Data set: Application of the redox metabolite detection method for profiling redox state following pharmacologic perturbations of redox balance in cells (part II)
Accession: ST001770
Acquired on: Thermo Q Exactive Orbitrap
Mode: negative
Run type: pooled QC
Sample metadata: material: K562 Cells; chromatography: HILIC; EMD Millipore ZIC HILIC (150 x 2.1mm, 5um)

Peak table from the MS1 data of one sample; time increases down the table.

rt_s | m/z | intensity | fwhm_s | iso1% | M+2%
469 | 255.032 | 1.3e5 | 13 | - | -
469 | 158.987 | 1.2e5 | 13 | - | -
469 | 72.993 | 1.2e5 | 41 | - | -
469 | 347.110 | 1.1e5 | 8 | - | -
469 | 378.073 | 1.0e5 | 14 | - | -
469 | 159.067 | 8.6e4 | 17 | - | -
469 | 248.700 | 7.3e4 | 8 | - | -
469 | 118.015 | 7.2e4 | 67 | - | -
469 | 365.121 | 6.9e4 | 9 | - | -
469 | 249.150 | 6.0e4 | 11 | - | -
469 | 122.025 | 6.0e4 | 46 | - | -
469 | 146.046 | 5.9e4 | 15 | - | -
471 | 366.110 | 7.4e5 | 13 | - | -
471 | 383.115 | 2.3e5 | 12 | 20 | -
471 | 353.157 | 1.1e5 | 9 | - | -
471 | 394.081 | 9.1e4 | 9 | - | -
471 | 417.189 | 8.4e4 | 11 | 8 | -
471 | 460.901 | 8.1e4 | 45 | 27 | -
471 | 404.558 | 7.3e4 | 13 | - | -
471 | 360.131 | 7.0e4 | 12 | - | -
472 | 101.024 | 1.1e6 | 22 | 6 | -
472 | 173.093 | 1.0e6 | 13 | 8 | -
472 | 143.108 | 6.5e5 | 69 | - | -
472 | 215.033 | 5.2e5 | 13 | - | -
472 | 143.035 | 4.3e5 | 17 | - | -
472 | 353.073 | 4.1e5 | 15 | 10 | -
472 | 131.035 | 2.4e5 | 15 | - | -
472 | 217.030 | 1.7e5 | 13 | - | -
472 | 151.997 | 1.5e5 | 11 | - | -
472 | 371.084 | 1.4e5 | 13 | - | -
472 | 242.052 | 1.2e5 | 16 | - | -
472 | 830.105 | 1.1e5 | 15 | - | -
472 | 283.030 | 1.0e5 | 16 | - | -
472 | 125.025 | 1.0e5 | 20 | - | -
472 | 196.075 | 9.3e4 | 11 | - | -
472 | 277.033 | 8.5e4 | 13 | - | -
472 | 176.028 | 8.3e4 | 58 | - | -
472 | 114.020 | 6.8e4 | 41 | - | -
472 | 397.080 | 5.9e4 | 19 | - | -
472 | 398.059 | 5.8e4 | 23 | - | -
473 | 382.064 | 2.8e5 | 16 | 14 | -
473 | 403.062 | 1.1e5 | 15 | - | -
474 | 161.046 | 5.3e5 | 17 | - | -
474 | 254.698 | 4.4e5 | 14 | - | -
474 | 153.017 | 3.8e5 | 20 | - | -
474 | 88.004 | 3.3e5 | 30 | - | -
474 | 370.100 | 2.5e5 | 12 | 24 | -
474 | 135.024 | 2.0e5 | 13 | - | -
474 | 76.970 | 1.9e5 | 117 | - | -
474 | 87.045 | 1.8e5 | 115 | - | -
474 | 95.014 | 1.6e5 | 15 | - | -
474 | 253.093 | 1.5e5 | 11 | - | -
474 | 357.048 | 9.2e4 | 20 | 22 | -
474 | 284.039 | 8.9e4 | 14 | - | -
474 | 324.058 | 8.8e4 | 16 | - | -
474 | 303.036 | 7.7e4 | 14 | - | -
474 | 207.034 | 7.7e4 | 39 | - | -
474 | 196.029 | 7.5e4 | 24 | - | -
474 | 386.035 | 7.3e4 | 29 | - | -
474 | 263.041 | 7.2e4 | 9 | - | -
474 | 137.987 | 6.9e4 | 17 | - | -
474 | 344.036 | 6.9e4 | 10 | - | -
474 | 246.000 | 6.8e4 | 9 | - | -
474 | 140.072 | 6.5e4 | 61 | - | -
474 | 154.088 | 6.3e4 | 17 | - | -
476 | 91.022 | 8.8e5 | 13 | - | -
476 | 315.094 | 7.3e5 | 13 | 9 | 4
477 | 344.103 | 1.1e5 | 9 | - | -
478 | 102.056 | 3.5e5 | 17 | - | -
478 | 200.068 | 1.4e5 | 17 | - | -
478 | 93.035 | 1.1e5 | 111 | - | -
478 | 293.050 | 1.1e5 | 12 | - | -
478 | 297.883 | 8.2e4 | 32 | - | -
478 | 171.078 | 7.6e4 | 17 | - | -
478 | 395.995 | 7.6e4 | 20 | - | -
480 | 111.020 | 7.4e5 | 17 | - | -
480 | 290.088 | 5.5e5 | 15 | 11 | -
480 | 164.039 | 4.6e5 | 13 | - | -
480 | 322.083 | 4.4e5 | 12 | - | -
480 | 345.068 | 3.3e5 | 12 | 11 | -
480 | 135.025 | 2.1e5 | 15 | - | -
480 | 135.035 | 1.7e5 | 17 | - | -
480 | 356.066 | 5.9e4 | 10 | - | -
482 | 365.993 | 7.9e5 | 24 | 17 | 5
482 | 112.988 | 3.9e5 | 11 | - | -
482 | 303.059 | 2.0e5 | 10 | - | -
482 | 135.036 | 1.9e5 | 9 | - | -
482 | 173.082 | 1.4e5 | 13 | - | -
482 | 243.062 | 1.3e5 | 12 | - | -
482 | 165.029 | 1.2e5 | 7 | - | -
482 | 152.981 | 1.1e5 | 15 | - | -
484 | 374.013 | 3.0e5 | 35 | 27 | -
484 | 283.022 | 6.1e4 | 24 | - | -
485 | 245.114 | 2.3e5 | 10 | 12 | -
485 | 458.903 | 2.0e5 | 34 | 15 | -
485 | 133.014 | 1.5e5 | 24 | - | -
485 | 343.089 | 1.5e5 | 11 | - | -
485 | 377.035 | 1.0e5 | 11 | - | -
485 | 349.015 | 9.4e4 | 21 | 25 | -
485 | 325.041 | 9.2e4 | 11 | - | -
485 | 154.015 | 7.3e4 | 98 | - | -
485 | 341.038 | 7.3e4 | 9 | - | -
485 | 363.020 | 6.6e4 | 9 | - | -
485 | 319.030 | 6.5e4 | 9 | - | -
486 | 359.024 | 9.0e4 | 10 | - | -
486 | 352.053 | 6.4e4 | 9 | - | -
486 | 376.050 | 6.2e4 | 11 | - | -
487 | 351.075 | 3.4e5 | 10 | 11 | -
487 | 373.063 | 3.4e5 | 14 | - | -
487 | 357.033 | 1.9e5 | 11 | - | -
487 | 337.042 | 1.8e5 | 12 | - | -
487 | 163.017 | 1.6e5 | 9 | - | -
487 | 201.052 | 1.6e5 | 11 | - | -
487 | 168.018 | 1.1e5 | 11 | - | -
487 | 350.078 | 1.1e5 | 7 | - | -
487 | 374.059 | 1.1e5 | 7 | - | -
487 | 315.034 | 1.0e5 | 10 | - | -
487 | 185.007 | 6.4e4 | 11 | - | -
488 | 455.081 | 1.4e5 | 10 | 25 | -
489 | 377.060 | 3.6e5 | 9 | 10 | -
489 | 353.036 | 2.9e5 | 11 | 18 | -
489 | 349.040 | 2.5e5 | 12 | 19 | -
489 | 524.987 | 1.6e5 | 9 | 22 | -
489 | 531.000 | 1.5e5 | 11 | 20 | -
489 | 528.982 | 1.3e5 | 5 | - | -
489 | 257.042 | 1.2e5 | 12 | - | -
489 | 227.104 | 1.1e5 | 30 | - | -
489 | 195.051 | 1.0e5 | 11 | - | -
489 | 339.057 | 9.9e4 | 10 | - | -
489 | 421.074 | 8.6e4 | 8 | - | -
489 | 333.069 | 8.4e4 | 7 | - | -
489 | 623.728 | 8.1e4 | 18 | 28 | -
489 | 354.068 | 6.9e4 | 8 | - | -
489 | 118.041 | 6.6e4 | 13 | - | -
489 | 378.966 | 6.4e4 | 12 | - | -
489 | 398.006 | 6.1e4 | 7 | - | -
490 | 413.072 | 6.9e4 | 8 | - | -
490 | 379.030 | 6.4e4 | 6 | - | -
491 | 211.001 | 6.5e5 | 13 | - | -
491 | 352.094 | 3.0e5 | 13 | - | -
491 | 503.006 | 2.8e5 | 10 | 18 | 10
491 | 369.014 | 2.2e5 | 13 | 14 | -
491 | 363.038 | 1.6e5 | 12 | - | -
491 | 405.008 | 1.5e5 | 11 | 33 | -
491 | 168.082 | 1.3e5 | 115 | - | -
491 | 337.059 | 1.2e5 | 11 | - | -
491 | 151.040 | 9.2e4 | 108 | - | -
491 | 223.029 | 9.0e4 | 57 | - | -
491 | 244.999 | 7.3e4 | 10 | - | -
491 | 496.992 | 7.2e4 | 13 | - | -
492 | 335.043 | 5.9e5 | 15 | 10 | -
492 | 334.047 | 1.9e5 | 9 | - | -
492 | 355.106 | 1.1e5 | 11 | - | -
493 | 203.054 | 3.1e5 | 11 | - | -
493 | 226.001 | 2.9e5 | 15 | - | -
493 | 529.000 | 2.4e5 | 7 | 18 | -
493 | 321.045 | 1.7e5 | 19 | - | -
493 | 115.040 | 1.2e5 | 117 | - | -
493 | 345.105 | 1.2e5 | 8 | - | -
493 | 418.996 | 1.0e5 | 10 | - | -
493 | 475.011 | 9.3e4 | 12 | - | -
493 | 330.040 | 9.1e4 | 6 | - | -
493 | 585.025 | 7.5e4 | 11 | - | -
493 | 371.067 | 7.1e4 | 9 | - | -
494 | 306.052 | 4.2e5 | 11 | - | -
494 | 324.099 | 4.0e5 | 12 | - | -
494 | 563.043 | 3.7e5 | 10 | 25 | -
494 | 481.024 | 2.5e5 | 12 | 15 | -
494 | 309.064 | 2.4e5 | 11 | - | -
494 | 341.055 | 1.3e5 | 11 | - | -
494 | 446.991 | 6.8e4 | 11 | - | -
495 | 278.057 | 7.4e5 | 9 | - | -
495 | 74.007 | 5.6e5 | 15 | - | -
495 | 75.009 | 5.1e5 | 19 | - | -
495 | 197.996 | 4.6e5 | 15 | - | -
495 | 341.019 | 3.8e5 | 12 | - | -
495 | 313.024 | 3.2e5 | 10 | - | -
495 | 463.013 | 2.1e5 | 9 | - | -
495 | 163.062 | 2.1e5 | 17 | - | -
495 | 672.942 | 2.1e5 | 17 | - | -
495 | 340.969 | 1.8e5 | 22 | - | -
495 | 125.007 | 1.7e5 | 13 | - | -
495 | 369.050 | 1.4e5 | 4 | - | -
495 | 391.001 | 1.4e5 | 5 | - | -
495 | 399.096 | 1.3e5 | 17 | - | -
495 | 353.054 | 1.2e5 | 13 | - | -
495 | 140.984 | 1.1e5 | 13 | - | -
495 | 319.999 | 1.0e5 | 15 | - | -
495 | 323.008 | 1.0e5 | 8 | - | -
495 | 134.048 | 9.7e4 | 22 | - | -
495 | 312.994 | 8.9e4 | 6 | - | -
495 | 507.056 | 8.8e4 | 11 | - | -
495 | 72.998 | 8.7e4 | 13 | - | -
495 | 508.999 | 8.6e4 | 15 | - | -
495 | 300.039 | 7.6e4 | 9 | - | -
495 | 220.147 | 7.4e4 | 11 | - | -
495 | 299.062 | 7.1e4 | 4 | - | -
495 | 351.003 | 7.1e4 | 9 | - | -
495 | 354.948 | 6.9e4 | 22 | - | -
495 | 550.060 | 6.3e4 | 9 | - | -
495 | 252.055 | 6.3e4 | 9 | - | -
497 | 359.066 | 6.4e4 | 11 | - | -
498 | 678.957 | 8.5e5 | 19 | 32 | 22
498 | 138.968 | 8.0e5 | 13 | - | -
498 | 123.999 | 6.8e5 | 15 | - | -
498 | 154.963 | 5.9e5 | 13 | - | -
498 | 108.004 | 5.7e5 | 17 | - | -
498 | 197.979 | 4.8e5 | 13 | - | -
498 | 639.001 | 3.7e5 | 11 | 18 | 22
498 | 126.968 | 2.7e5 | 13 | - | -
498 | 260.998 | 2.5e5 | 13 | - | -
498 | 151.994 | 2.2e5 | 15 | - | -
498 | 354.093 | 2.2e5 | 5 | 29 | -
498 | 414.969 | 2.1e5 | 4 | - | -
498 | 70.556 | 1.8e5 | 15 | - | -
498 | 79.249 | 1.6e5 | 15 | - | -
498 | 228.951 | 1.5e5 | 13 | - | -
498 | 528.079 | 1.5e5 | 17 | - | -
498 | 996.955 | 1.5e5 | 13 | - | -
498 | 110.991 | 1.4e5 | 17 | - | -
498 | 186.957 | 1.3e5 | 11 | - | -
498 | 230.962 | 1.3e5 | 13 | - | -
498 | 527.029 | 1.1e5 | 13 | - | -
498 | 660.981 | 8.6e4 | 15 | 56 | -
498 | 397.009 | 7.7e4 | 11 | - | -
498 | 295.012 | 7.6e4 | 6 | - | -
498 | 333.019 | 6.4e4 | 15 | - | -
500 | 112.988 | 6.9e5 | 17 | - | -
500 | 317.011 | 6.7e5 | 14 | - | -
500 | 317.007 | 4.9e5 | 13 | - | -
500 | 198.986 | 3.8e5 | 15 | - | -
500 | 70.557 | 2.9e5 | 15 | - | -
500 | 491.008 | 2.4e5 | 16 | - | -
500 | 117.997 | 2.3e5 | 9 | - | -
500 | 152.989 | 2.1e5 | 30 | - | -
500 | 231.955 | 1.7e5 | 9 | - | -
500 | 130.051 | 1.5e5 | 15 | - | -
500 | 170.997 | 1.1e5 | 15 | - | -
500 | 271.960 | 1.1e5 | 6 | - | -
500 | 72.999 | 1.0e5 | 9 | - | -
500 | 316.961 | 9.4e4 | 9 | - | -
500 | 254.933 | 9.2e4 | 11 | - | -
500 | 279.060 | 8.7e4 | 12 | - | -
500 | 296.982 | 8.1e4 | 9 | - | -
500 | 294.983 | 7.9e4 | 11 | - | -
500 | 371.137 | 7.0e4 | 6 | - | -
500 | 329.063 | 6.8e4 | 6 | - | -
500 | 376.959 | 5.8e4 | 9 | - | -
501 | 589.022 | 7.8e4 | 11 | - | -
502 | 507.003 | 1.1e6 | 16 | 16 | -
502 | 197.997 | 4.9e5 | 13 | - | -
502 | 78.919 | 4.3e5 | 21 | - | -
502 | 546.958 | 3.7e5 | 17 | - | -
502 | 547.975 | 3.4e5 | 13 | 23 | 16
502 | 381.085 | 3.2e5 | 20 | 5 | -
502 | 187.965 | 2.4e5 | 13 | - | -
502 | 262.996 | 2.3e5 | 10 | - | -
502 | 320.983 | 2.0e5 | 15 | - | -
502 | 659.973 | 1.7e5 | 12 | - | -
502 | 290.955 | 1.5e5 | 15 | - | -
502 | 379.016 | 1.3e5 | 9 | - | -
502 | 465.029 | 1.3e5 | 17 | - | -
502 | 122.033 | 1.1e5 | 9 | - | -
502 | 694.927 | 9.7e4 | 19 | 27 | 24
502 | 422.004 | 9.5e4 | 8 | - | -
502 | 380.987 | 8.3e4 | 25 | - | -
502 | 317.027 | 8.0e4 | 4 | - | -
502 | 316.840 | 8.0e4 | 11 | - | -
502 | 263.041 | 7.9e4 | 6 | - | -
502 | 284.125 | 6.2e4 | 4 | - | -
502 | 317.022 | 6.1e4 | 6 | - | -
502 | 362.042 | 6.1e4 | 4 | - | -
502 | 497.017 | 5.9e4 | 6 | - | -
503 | 509.018 | 7.3e5 | 17 | 16 | 10
504 | 195.811 | 5.1e5 | 26 | - | -
504 | 309.047 | 4.2e5 | 10 | - | -
504 | 381.032 | 3.9e5 | 11 | 23 | -
504 | 396.918 | 2.7e5 | 12 | - | -
504 | 281.052 | 2.3e5 | 8 | - | -
504 | 398.915 | 2.2e5 | 12 | - | -
504 | 114.031 | 1.3e5 | 11 | - | -
504 | 447.018 | 1.2e5 | 13 | - | -
504 | 398.929 | 1.2e5 | 11 | - | -
504 | 245.126 | 1.2e5 | 12 | - | -
504 | 271.023 | 1.1e5 | 13 | - | -
504 | 134.865 | 1.0e5 | 9 | - | -
504 | 390.915 | 9.3e4 | 6 | - | -
504 | 374.938 | 8.8e4 | 9 | - | -
504 | 436.950 | 7.4e4 | 6 | - | -
504 | 365.037 | 6.2e4 | 4 | - | -
505 | 271.949 | 1.6e5 | 12 | - | -
506 | 337.042 | 4.6e5 | 7 | 16 | -
506 | 134.895 | 2.8e5 | 26 | - | -
506 | 132.868 | 2.4e5 | 21 | - | -
506 | 224.941 | 2.2e5 | 4 | - | -
506 | 291.036 | 2.1e5 | 8 | - | -
506 | 226.939 | 1.9e5 | 5 | - | -
506 | 319.031 | 1.6e5 | 6 | - | -
506 | 357.068 | 1.6e5 | 6 | - | -
506 | 288.957 | 1.3e5 | 11 | - | -
506 | 483.987 | 1.2e5 | 6 | - | -
506 | 426.938 | 1.1e5 | 11 | - | -
506 | 462.005 | 1.1e5 | 14 | - | -
506 | 380.088 | 1.0e5 | 11 | - | -
506 | 391.033 | 8.0e4 | 9 | - | -
506 | 450.871 | 7.9e4 | 6 | - | -
506 | 246.047 | 7.2e4 | 11 | - | -
506 | 290.991 | 7.1e4 | 6 | - | -
506 | 252.935 | 6.8e4 | 4 | - | -
506 | 398.058 | 6.3e4 | 6 | - | -
508 | 83.014 | 7.1e5 | 11 | - | -
508 | 258.982 | 7.0e5 | 8 | 10 | 89
508 | 182.988 | 6.0e5 | 11 | - | -
508 | 80.917 | 5.4e5 | 17 | - | -
508 | 246.057 | 4.4e5 | 18 | - | -
508 | 396.932 | 3.7e5 | 13 | 4 | -
508 | 160.842 | 3.7e5 | 19 | - | -
508 | 199.805 | 2.7e5 | 13 | - | -
508 | 351.075 | 2.6e5 | 6 | - | -
508 | 196.986 | 2.1e5 | 13 | - | -
508 | 226.982 | 2.1e5 | 13 | - | -
508 | 320.092 | 1.4e5 | 13 | - | -
508 | 382.064 | 1.4e5 | 8 | - | -
508 | 384.051 | 1.3e5 | 9 | - | -
508 | 84.009 | 1.3e5 | 32 | - | -
508 | 578.950 | 1.1e5 | 15 | - | -
508 | 380.048 | 1.1e5 | 6 | - | -
508 | 372.013 | 1.0e5 | 4 | - | -
508 | 454.891 | 9.4e4 | 9 | - | -
508 | 547.960 | 8.5e4 | 9 | - | -
508 | 369.122 | 8.2e4 | 6 | - | -
508 | 511.112 | 8.1e4 | 9 | - | -
508 | 456.888 | 7.5e4 | 9 | - | -
508 | 392.912 | 6.8e4 | 4 | - | -
508 | 288.993 | 6.2e4 | 6 | - | -
510 | 161.009 | 1.1e6 | 52 | - | -
510 | 228.009 | 1.1e6 | 19 | 10 | -
510 | 157.037 | 1.1e6 | 21 | - | -
510 | 144.007 | 1.1e6 | 13 | - | -
510 | 94.925 | 1.0e6 | 13 | - | -
510 | 145.009 | 7.9e5 | 11 | - | -
510 | 214.997 | 6.9e5 | 11 | - | -
510 | 230.998 | 6.9e5 | 14 | - | -
510 | 144.870 | 4.8e5 | 11 | - | -
510 | 112.012 | 3.9e5 | 13 | - | -
510 | 213.982 | 3.9e5 | 24 | - | -
510 | 162.839 | 3.8e5 | 17 | - | -
510 | 247.040 | 2.8e5 | 11 | - | -
510 | 216.994 | 2.6e5 | 11 | - | -
510 | 160.025 | 2.6e5 | 11 | - | -
510 | 127.004 | 2.4e5 | 26 | - | -
510 | 194.059 | 2.2e5 | 9 | - | -
510 | 222.992 | 1.8e5 | 6 | - | -
510 | 248.054 | 1.8e5 | 10 | - | -
510 | 482.115 | 1.7e5 | 6 | - | -
510 | 176.028 | 1.7e5 | 13 | - | -
510 | 268.801 | 1.7e5 | 6 | - | -
510 | 247.046 | 1.5e5 | 6 | - | -
510 | 328.169 | 1.5e5 | 13 | 12 | 10
510 | 116.007 | 1.5e5 | 13 | - | -
510 | 72.943 | 1.5e5 | 11 | - | -
510 | 593.942 | 1.3e5 | 19 | - | -
510 | 150.887 | 1.2e5 | 11 | - | -
510 | 399.042 | 1.1e5 | 6 | - | -
510 | 403.094 | 1.1e5 | 13 | - | -
510 | 261.062 | 1.0e5 | 25 | - | -
510 | 316.068 | 8.2e4 | 6 | - | -
510 | 297.154 | 8.1e4 | 6 | - | -
510 | 266.804 | 7.9e4 | 6 | - | -
512 | 326.065 | 1.1e6 | 8 | 17 | 28
512 | 321.049 | 2.4e5 | 11 | 8 | -
512 | 547.089 | 6.9e4 | 9 | - | -
513 | 88.004 | 8.2e5 | 26 | - | -
513 | 146.867 | 6.1e5 | 11 | - | -
513 | 229.977 | 5.2e5 | 19 | - | -
513 | 105.019 | 5.1e5 | 21 | - | -
513 | 130.889 | 4.5e5 | 9 | - | -
513 | 170.833 | 3.5e5 | 13 | - | -
513 | 168.836 | 2.7e5 | 11 | - | -
513 | 70.946 | 2.6e5 | 9 | - | -
513 | 103.999 | 2.2e5 | 17 | - | -
513 | 239.077 | 2.0e5 | 11 | - | -
513 | 152.884 | 1.9e5 | 9 | - | -
513 | 227.104 | 1.8e5 | 6 | - | -
513 | 383.986 | 1.2e5 | 6 | - | -
513 | 283.030 | 1.1e5 | 9 | - | -
513 | 358.126 | 1.0e5 | 6 | - | -
513 | 319.081 | 1.0e5 | 6 | - | -
513 | 275.014 | 9.3e4 | 6 | - | -
515 | 245.007 | 9.8e5 | 12 | 11 | 34
515 | 226.985 | 7.7e5 | 14 | - | -
515 | 174.041 | 7.4e5 | 15 | - | -
515 | 395.969 | 6.5e5 | 13 | - | -
515 | 286.003 | 6.1e5 | 7 | 2 | -
515 | 182.010 | 6.0e5 | 26 | - | -
515 | 226.987 | 6.0e5 | 14 | - | -
515 | 130.015 | 5.7e5 | 19 | - | -
515 | 124.988 | 3.9e5 | 17 | - | -
515 | 100.012 | 3.5e5 | 17 | - | -
515 | 306.986 | 3.4e5 | 11 | - | -
